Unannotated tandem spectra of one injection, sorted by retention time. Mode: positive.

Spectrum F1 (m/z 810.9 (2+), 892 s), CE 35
```text
• {1221.6, 86}
• {1165.6, 83}
• {1164.6, 182}
• {1065.5, 77}
• {793.7, 87}
• {788.6, 83}
• {788.0, 120}
• {737.4, 93}
• {736.6, 1000}
• {723.1, 71}
• {722.4, 74}
• {680.5, 264}
• {679.8, 303}
• {666.1, 143}
```

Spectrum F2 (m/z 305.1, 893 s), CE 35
```text
• {185.1, 142}
• {143.2, 1000}
```

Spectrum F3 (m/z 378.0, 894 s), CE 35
```text
• {310.0, 1000}
```

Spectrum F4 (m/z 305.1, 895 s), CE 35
```text
• {185.0, 159}
• {143.1, 1000}
```

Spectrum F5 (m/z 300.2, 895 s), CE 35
```text
• {282.8, 373}
• {282.0, 60}
• {121.1, 1000}
• {103.2, 47}
```

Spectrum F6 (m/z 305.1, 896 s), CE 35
```text
• {185.1, 125}
• {143.1, 1000}
```

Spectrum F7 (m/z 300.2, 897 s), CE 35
```text
• {282.8, 377}
• {282.0, 76}
• {121.1, 1000}
• {103.1, 44}
```

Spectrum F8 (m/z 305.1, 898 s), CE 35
```text
• {215.2, 29}
• {185.1, 181}
• {143.1, 1000}
```

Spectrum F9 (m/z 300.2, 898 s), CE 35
```text
• {282.9, 363}
• {282.1, 86}
• {121.1, 1000}
• {103.1, 52}
```

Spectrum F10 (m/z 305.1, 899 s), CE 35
```text
• {244.8, 23}
• {185.0, 157}
• {143.1, 1000}
```

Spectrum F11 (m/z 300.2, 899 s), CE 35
```text
• {282.9, 366}
• {282.0, 79}
• {121.0, 1000}
• {103.2, 48}
```

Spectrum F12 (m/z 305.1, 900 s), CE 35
```text
• {215.2, 22}
• {185.1, 126}
• {143.1, 1000}
```

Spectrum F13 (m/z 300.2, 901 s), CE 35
```text
• {282.8, 334}
• {282.1, 100}
• {121.1, 1000}
• {103.1, 46}
```

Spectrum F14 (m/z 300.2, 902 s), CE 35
```text
• {282.7, 393}
• {281.9, 30}
• {121.1, 1000}
• {103.1, 44}
```

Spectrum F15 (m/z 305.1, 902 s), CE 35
```text
• {185.1, 131}
• {143.1, 1000}
```

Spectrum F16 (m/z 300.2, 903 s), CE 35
```text
• {282.8, 398}
• {281.9, 46}
• {121.0, 1000}
• {103.2, 52}
```

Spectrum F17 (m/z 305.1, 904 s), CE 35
```text
• {185.1, 121}
• {143.2, 1000}
```

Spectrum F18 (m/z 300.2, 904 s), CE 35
```text
• {282.8, 351}
• {282.1, 55}
• {121.1, 1000}
• {103.1, 45}
```

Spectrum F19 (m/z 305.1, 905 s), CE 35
```text
• {185.0, 116}
• {143.1, 1000}
```

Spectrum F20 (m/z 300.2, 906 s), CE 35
```text
• {282.7, 400}
• {281.8, 48}
• {121.1, 1000}
• {103.1, 50}
```

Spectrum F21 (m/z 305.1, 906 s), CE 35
```text
• {185.1, 129}
• {143.2, 1000}
```

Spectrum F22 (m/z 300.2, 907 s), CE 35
```text
• {282.8, 382}
• {282.1, 47}
• {121.1, 1000}
• {103.1, 52}
```

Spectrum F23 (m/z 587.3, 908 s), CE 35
```text
• {575.5, 483}
• {570.9, 500}
• {569.2, 1000}
• {556.0, 685}
• {543.3, 988}
• {541.1, 454}
• {533.4, 332}
• {527.1, 539}
• {509.9, 398}
• {498.2, 363}
• {425.3, 313}
• {321.2, 631}
• {307.3, 400}
• {305.1, 609}
```

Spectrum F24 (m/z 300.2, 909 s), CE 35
```text
• {282.7, 434}
• {281.6, 26}
• {121.1, 1000}
• {103.1, 49}
```

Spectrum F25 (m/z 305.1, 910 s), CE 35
```text
• {185.2, 121}
• {143.1, 1000}
```

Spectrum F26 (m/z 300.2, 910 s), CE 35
```text
• {282.9, 389}
• {282.1, 52}
• {121.1, 1000}
• {103.1, 46}
```

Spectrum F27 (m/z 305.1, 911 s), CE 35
```text
• {185.0, 103}
• {143.1, 1000}
```

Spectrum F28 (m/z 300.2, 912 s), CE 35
```text
• {282.9, 362}
• {282.0, 83}
• {121.1, 1000}
• {103.1, 49}
```

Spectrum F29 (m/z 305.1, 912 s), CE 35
```text
• {185.1, 150}
• {143.2, 1000}
```

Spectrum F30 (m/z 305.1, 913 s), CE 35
```text
• {185.1, 92}
• {143.1, 1000}
```

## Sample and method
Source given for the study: Eucalyptus camaldulensis
MS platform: LTQ-FT (Thermo Fisher Scientific)
Sample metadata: organism: Eucalyptus camaldulensis; isolate: KDRI2022_SE32_EC0001; tissue: leaf
Project: Eucalyptus camaldulensis leaf metabolite analysis
Repository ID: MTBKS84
